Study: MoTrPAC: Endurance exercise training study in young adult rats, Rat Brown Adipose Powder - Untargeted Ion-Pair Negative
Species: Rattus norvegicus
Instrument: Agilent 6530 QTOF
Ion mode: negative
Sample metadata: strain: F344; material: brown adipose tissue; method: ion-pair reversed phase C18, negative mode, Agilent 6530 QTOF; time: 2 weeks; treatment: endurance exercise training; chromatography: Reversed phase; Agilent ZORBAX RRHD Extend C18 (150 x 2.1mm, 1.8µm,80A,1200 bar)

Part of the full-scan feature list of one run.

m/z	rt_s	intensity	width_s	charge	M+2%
540.367	947	3.7e3	7	1	-
706.312	947	3.4e3	5	1	-
450.298	947	3.3e3	5	-	-
805.441	947	2.3e3	5	-	-
495.301	947	2.2e3	49	-	-
1095.217	948	1.0e4	7	1	14
1180.194	948	7.2e3	7	1	16
1108.715	948	4.8e3	5	1	-
667.356	948	4.2e3	6	1	-
1193.691	948	3.3e3	5	1	-
409.265	948	2.8e3	5	-	-
352.211	949	3.5e3	5	-	-
349.237	949	3.4e3	4	-	-
352.245	949	3.1e3	55	-	-
415.308	950	4.3e3	6	1	-
974.384	950	3.9e3	6	1	-
472.246	950	2.5e3	8	-	-
596.356	951	3.0e3	9	1	-
1059.361	951	2.3e3	6	1	-
610.373	952	7.3e3	8	1	16
602.348	952	5.5e3	4	-	-
494.300	952	5.2e3	52	-	-
390.303	952	3.5e3	4	1	-
821.034	952	2.1e3	24	-	-
569.360	953	3.4e3	8	-	-
701.399	953	3.3e3	5	1	-
695.351	953	2.7e3	6	-	-
665.094	953	2.1e3	24	-	-
712.440	954	4.3e3	6	1	-
800.393	954	2.9e3	5	1	-
566.101	954	2.6e3	25	1	-
680.417	954	2.3e3	7	-	-
578.351	954	2.2e3	9	-	-
250.145	955	4.4e3	5	-	-
491.323	955	2.2e3	23	-	-
744.287	956	8.3e3	4	1	-
390.227	956	8.2e3	5	1	-
387.252	956	8.1e3	4	1	-
829.265	956	6.1e3	5	1	-
914.243	956	4.7e3	4	-	-
1054.348	956	4.6e3	5	1	25
999.220	956	4.1e3	5	-	-
1084.198	956	3.3e3	5	-	-
1169.176	956	2.5e3	5	-	-
205.083	956	2.1e3	5	-	-
990.175	957	8.7e3	4	1	-
1075.153	957	6.7e3	4	-	-
486.381	957	5.8e3	7	1	-
1160.131	957	4.9e3	4	-	-
489.356	957	4.1e3	5	1	-
970.671	957	4.0e3	4	1	-
1153.564	957	2.3e3	3	-	-
961.627	958	8.3e3	4	1	-
543.306	958	6.2e3	5	-	-
1075.714	958	4.6e3	5	1	-
983.607	958	4.4e3	4	-	-
1068.585	958	3.4e3	3	-	-
647.291	958	3.1e3	5	1	-
544.293	958	3.1e3	5	-	-
1097.696	958	2.2e3	5	1	-
1173.629	959	6.7e3	6	1	27
415.308	959	6.0e3	5	1	-
835.548	959	5.2e3	5	1	20
828.611	959	4.0e3	10	1	-
500.264	959	3.8e3	8	-	-
644.318	959	3.3e3	5	1	-
437.268	960	4.3e3	9	1	-
568.363	961	7.8e3	6	-	-
1190.718	961	6.6e3	6	1	14
749.358	961	5.9e3	7	1	-
834.532	961	4.6e3	8	-	-
746.386	961	3.5e3	6	-	-
1187.744	961	3.2e3	4	1	-
848.548	961	3.1e3	10	-	-
610.403	961	3.1e3	4	-	-
560.334	961	2.4e3	13	-	-
355.265	962	9.0e3	5	1	-
752.332	962	4.6e3	9	1	-
523.328	962	2.5e3	5	-	-
293.248	963	2.8e3	6	-	-
615.458	965	1.1e4	5	1	-
437.145	965	9.0e3	7	-	-
618.433	965	7.1e3	5	1	10
506.325	965	5.2e3	6	-	-
1056.817	965	4.7e3	5	1	28
945.578	965	3.6e3	6	1	-
948.552	965	2.8e3	6	1	25
942.603	965	2.5e3	5	1	-
434.170	965	2.2e3	8	-	-
425.188	966	5.8e3	6	1	-
811.678	966	5.7e3	5	1	18
439.141	966	3.6e3	7	1	-
504.217	966	2.9e3	7	-	-
630.387	966	2.4e3	7	1	-
549.344	967	3.6e3	7	1	-
608.394	967	3.3e3	6	1	-
507.192	967	2.6e3	6	-	-
1051.518	967	2.5e3	9	1	-
611.369	968	6.2e3	7	-	-
612.349	968	5.1e3	5	-	-
537.489	970	9.6e3	6	1	-
559.471	970	6.3e3	4	1	-
460.186	971	2.6e3	10	-	-
732.454	971	2.2e3	8	1	-
669.457	971	2.1e3	10	-	-
413.268	972	8.1e3	6	1	-
886.613	972	4.4e3	7	1	19
854.628	972	3.7e3	5	1	-
949.880	972	2.3e3	8	-	-
720.477	972	2.2e3	6	-	-
682.421	972	2.1e3	9	1	63
889.724	973	1.0e4	6	1	19
451.204	973	9.8e3	7	1	-
889.588	973	4.3e3	7	1	20
533.207	973	4.3e3	6	-	-
939.741	973	4.0e3	4	1	-
527.259	973	3.6e3	7	1	-
717.507	973	3.4e3	5	1	-
752.467	973	3.3e3	6	1	29
464.163	973	3.1e3	7	-	-
536.181	973	2.7e3	7	-	-
971.726	973	2.7e3	4	1	-
749.494	973	2.2e3	5	1	-
381.174	973	2.2e3	5	-	-
755.442	973	2.1e3	6	-	-
496.307	973	2.1e3	55	-	-
611.544	974	6.4e3	8	1	-
530.233	974	4.8e3	7	1	-
313.169	975	2.7e3	86	-	-
494.299	976	4.6e3	7	-	-
596.393	977	6.0e3	7	-	-
684.346	977	2.9e3	7	-	-
854.299	977	2.6e3	6	-	-
549.293	978	6.1e3	7	1	-
719.248	978	5.6e3	5	1	-
634.269	978	5.0e3	6	1	-
804.225	978	4.1e3	6	1	-
889.202	978	2.9e3	6	-	-
578.352	978	2.7e3	5	-	-
974.180	978	2.4e3	6	-	-
665.094	978	2.1e3	43	-	-
736.056	979	2.6e3	49	-	-
373.296	980	3.7e3	5	-	-
354.226	981	3.7e3	5	-	-
351.252	981	3.3e3	5	-	-
990.990	981	2.3e3	21	-	-
569.357	982	3.4e3	7	-	-
62.988	982	2.4e3	38	-	-
492.319	984	3.8e3	9	1	-
708.329	984	3.0e3	6	1	-
391.292	984	3.0e3	5	-	-
1166.696	985	9.3e3	74	-	-
443.248	986	3.4e3	7	1	29
604.365	986	2.5e3	6	-	-
506.242	986	2.4e3	6	1	-
637.063	986	2.1e3	22	-	-
392.242	987	8.3e3	5	1	-
389.268	987	8.1e3	6	1	-
467.287	987	3.7e3	8	-	-
854.300	987	2.8e3	7	1	-
597.396	987	2.1e3	7	-	-
867.536	988	4.5e3	11	-	-
386.328	988	3.8e3	6	1	-
1039.231	989	2.3e3	19	-	-
468.287	989	2.1e3	11	1	-
1124.208	989	2.1e3	27	-	-
763.583	990	3.4e3	7	-	-
864.568	990	2.3e3	5	-	-
357.281	991	4.3e3	8	1	-
351.252	992	5.4e3	5	-	-
1038.018	992	3.5e3	52	-	-
931.523	992	2.1e3	12	-	-
354.226	993	3.9e3	7	-	-
953.041	994	3.3e3	44	-	-
847.535	994	2.4e3	12	-	-
954.254	994	2.2e3	34	-	-
132.924	994	2.2e3	33	-	-
495.301	994	2.2e3	21	-	-
445.369	995	4.0e3	6	-	-
852.541	996	2.9e3	31	1	-
748.486	996	2.8e3	11	1	-
848.556	996	2.4e3	16	-	-
571.372	997	3.7e3	7	-	-
1122.996	997	3.4e3	42	-	-
568.397	997	2.2e3	6	1	-
459.329	998	3.8e3	8	1	-
572.312	999	4.2e3	8	1	-
907.529	999	2.3e3	12	1	-
544.280	1008	5.6e3	54	1	24
415.324	1008	2.4e3	5	-	-
590.392	1009	2.1e3	17	-	-
721.315	1010	9.9e3	6	1	-
333.280	1010	7.5e3	6	1	-
976.246	1010	6.0e3	5	1	-
806.292	1011	8.0e3	6	1	12
891.268	1011	6.0e3	6	1	-
1061.224	1011	4.3e3	6	1	-
365.267	1011	3.2e3	6	-	-
1146.200	1011	3.1e3	6	1	-
633.362	1011	3.0e3	6	-	-
